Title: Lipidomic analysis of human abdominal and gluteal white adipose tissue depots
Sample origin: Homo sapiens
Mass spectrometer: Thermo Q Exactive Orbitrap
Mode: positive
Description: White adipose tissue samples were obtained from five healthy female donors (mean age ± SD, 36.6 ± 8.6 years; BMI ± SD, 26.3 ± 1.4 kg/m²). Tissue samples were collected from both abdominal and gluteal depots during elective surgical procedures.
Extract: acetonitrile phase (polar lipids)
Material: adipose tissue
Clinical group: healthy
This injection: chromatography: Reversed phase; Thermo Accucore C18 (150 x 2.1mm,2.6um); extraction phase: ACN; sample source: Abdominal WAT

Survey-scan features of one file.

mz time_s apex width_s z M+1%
371.3275 1151 6.1e4 162 - -
583.3787 1153 5.6e4 64 - -
374.0639 1153 4.9e4 16 - -
659.4839 1153 4.7e4 27 - -
363.1723 1153 4.5e4 27 - -
755.6958 1159 9.0e4 29 - -
588.5532 1159 5.5e4 69 - -
832.7406 1161 1.1e5 45 1 69
532.3861 1161 5.0e4 27 - -
780.7089 1164 3.0e5 37 1 47
785.6645 1164 2.5e5 37 1 47
837.6949 1164 1.1e5 43 - -
284.9940 1164 7.3e4 29 - -
483.6477 1164 6.7e4 64 - -
806.7249 1167 3.0e5 40 1 49
811.6806 1167 2.1e5 43 1 54
927.7433 1167 7.1e4 11 - -
643.8366 1167 5.2e4 21 - -
507.1391 1169 8.8e4 865 - -
922.7879 1169 6.7e4 13 - -
615.4570 1169 6.0e4 56 - -
614.5735 1169 5.2e4 58 - -
415.1067 1169 5.0e4 35 - -
687.2028 1172 5.5e4 104 - -
493.1232 1175 1.1e5 868 - -
696.5791 1175 6.8e4 101 - -
837.7379 1175 6.5e4 72 - -
476.3306 1175 6.4e4 82 - -
623.3052 1177 6.1e4 106 - -
328.2569 1177 5.3e4 112 - -
296.2309 1180 7.0e4 96 - -
255.1960 1180 6.1e4 162 - -
648.4638 1180 5.6e4 27 - -
683.6021 1183 1.7e5 21 - -
728.6612 1183 1.0e5 11 - -
281.2117 1183 5.4e4 51 - -
867.6849 1185 3.1e5 16 1 60
919.7158 1185 2.3e5 16 1 62
815.6541 1185 1.7e5 16 1 55
926.8191 1185 8.2e4 16 - -
